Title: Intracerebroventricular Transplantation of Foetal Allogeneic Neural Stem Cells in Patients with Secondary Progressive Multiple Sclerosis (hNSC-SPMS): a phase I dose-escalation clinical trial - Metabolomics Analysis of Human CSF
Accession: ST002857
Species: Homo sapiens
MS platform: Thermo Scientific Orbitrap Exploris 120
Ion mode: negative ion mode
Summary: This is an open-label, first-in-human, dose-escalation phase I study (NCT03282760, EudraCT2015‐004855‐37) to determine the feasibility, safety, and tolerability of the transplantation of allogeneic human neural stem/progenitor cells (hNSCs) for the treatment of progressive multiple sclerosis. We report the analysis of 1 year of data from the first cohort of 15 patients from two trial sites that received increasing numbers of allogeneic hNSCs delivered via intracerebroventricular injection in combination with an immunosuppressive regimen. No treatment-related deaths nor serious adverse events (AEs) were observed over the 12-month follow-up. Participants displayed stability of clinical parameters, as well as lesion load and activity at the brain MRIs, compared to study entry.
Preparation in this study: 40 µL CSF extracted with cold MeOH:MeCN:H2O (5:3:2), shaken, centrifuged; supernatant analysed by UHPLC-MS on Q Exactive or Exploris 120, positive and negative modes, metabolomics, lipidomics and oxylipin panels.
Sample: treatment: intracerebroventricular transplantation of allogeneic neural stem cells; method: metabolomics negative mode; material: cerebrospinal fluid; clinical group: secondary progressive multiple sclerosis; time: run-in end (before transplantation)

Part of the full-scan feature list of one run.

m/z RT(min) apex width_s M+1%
89.0429 3.17 6.6e4 4 -
817.3909 3.18 7.9e4 2 66
756.6441 3.18 1.1e5 2 -
525.1119 3.18 1.1e5 10 -
521.3337 3.18 9.7e4 2 -
611.5441 3.18 7.5e5 2 43
377.2365 3.18 3.5e5 2 23
745.1183 3.18 3.4e5 2 74
595.1017 3.18 3.0e5 2 47
781.0945 3.18 2.5e5 2 72
655.0689 3.18 1.4e5 2 43
755.6408 3.18 1.3e5 2 -
339.2071 3.18 1.3e5 2 -
808.1138 3.18 1.2e5 2 53
817.1581 3.18 8.0e4 5 62
351.2027 3.18 6.9e4 5 -
585.4864 3.18 6.8e4 1 -
341.2042 3.18 6.5e4 1 -
80.9168 3.19 5.1e5 1 -
341.1740 3.19 4.2e5 10 12
363.2517 3.19 3.2e5 2 26
161.9136 3.19 1.8e5 11 -
501.0861 3.19 1.8e5 11 29
645.1303 3.19 8.5e4 9 -
339.3268 3.19 8.3e4 3 -
535.4130 3.19 7.4e4 5 -
474.3880 3.19 6.6e4 5 -
670.1212 3.19 6.5e4 1 -
367.2618 3.19 1.3e6 11 -
498.0926 3.19 6.9e5 11 -
129.0557 3.19 1.1e5 13 -
373.0452 3.20 9.0e5 3 20
631.0784 3.20 8.9e5 2 43
655.1230 3.20 6.3e5 2 35
365.2185 3.20 5.5e5 5 17
305.1974 3.20 4.1e5 5 -
658.0975 3.20 9.7e4 3 -
240.0810 3.20 6.9e4 10 -
857.0933 3.20 4.8e5 2 75
821.1166 3.20 2.3e5 2 -
884.1121 3.20 1.1e5 1 -
885.1122 3.20 9.7e4 2 77
814.1401 3.21 7.9e4 3 -
806.1052 3.21 7.5e4 2 -
126.9050 3.21 4.7e5 11 -
685.1154 3.21 2.8e5 2 68
227.2017 3.21 8.3e4 5 -
838.1615 3.21 7.1e4 4 -
815.1389 3.21 6.6e4 2 -
617.4821 3.22 1.5e5 2 35
583.2562 3.22 1.1e5 1 -
105.0378 3.22 1.0e5 1 -
171.1027 3.22 7.0e4 11 -
569.3289 3.22 1.0e5 4 -
172.9579 3.22 8.7e4 2 -
160.9375 3.22 8.5e4 4 -
590.3384 3.22 7.0e4 3 -
613.5414 3.23 4.0e5 2 36
477.2891 3.23 8.0e4 1 -
457.2264 3.23 8.2e5 2 29
639.5570 3.23 2.6e5 2 55
269.2487 3.23 7.1e4 4 -
400.3069 3.23 5.9e5 2 23
66.0098 3.23 1.3e5 4 -
241.0731 3.23 9.8e4 4 -
453.0369 3.23 7.9e4 1 -
147.0186 3.23 7.5e4 4 -
284.2677 3.23 6.9e4 8 -
731.0667 3.24 1.1e6 2 68
377.0038 3.24 8.9e5 2 18
717.1053 3.24 2.6e5 1 61
567.0882 3.24 2.3e5 2 -
539.0934 3.24 1.9e5 2 36
822.1164 3.24 1.7e5 3 -
445.2390 3.24 1.3e5 3 -
669.2986 3.24 9.4e4 4 -
201.9575 3.24 8.6e4 12 -
729.0688 3.24 6.6e5 2 47
587.3394 3.24 5.5e5 3 41
509.0645 3.24 5.0e5 2 26
677.5494 3.24 4.9e5 3 40
789.0352 3.24 4.3e5 2 -
731.1209 3.24 3.9e5 1 45
790.0359 3.24 3.8e5 2 65
657.1387 3.24 3.3e5 4 42
735.0632 3.24 1.5e5 1 -
705.0970 3.24 1.4e5 2 -
304.9643 3.24 1.4e5 1 -
653.4592 3.24 1.3e5 5 42
597.0813 3.24 1.2e5 2 -
641.5725 3.24 1.1e5 3 -
603.0862 3.24 1.0e5 2 -
755.5270 3.24 8.0e4 3 -
599.0600 3.24 6.8e4 3 -
174.8871 3.25 1.9e5 7 -
80.9168 3.26 5.1e5 3 -
216.8538 3.26 4.0e5 6 -
688.1678 3.26 2.7e5 3 -
656.1414 3.26 2.6e5 5 -
639.1278 3.26 2.5e5 4 -
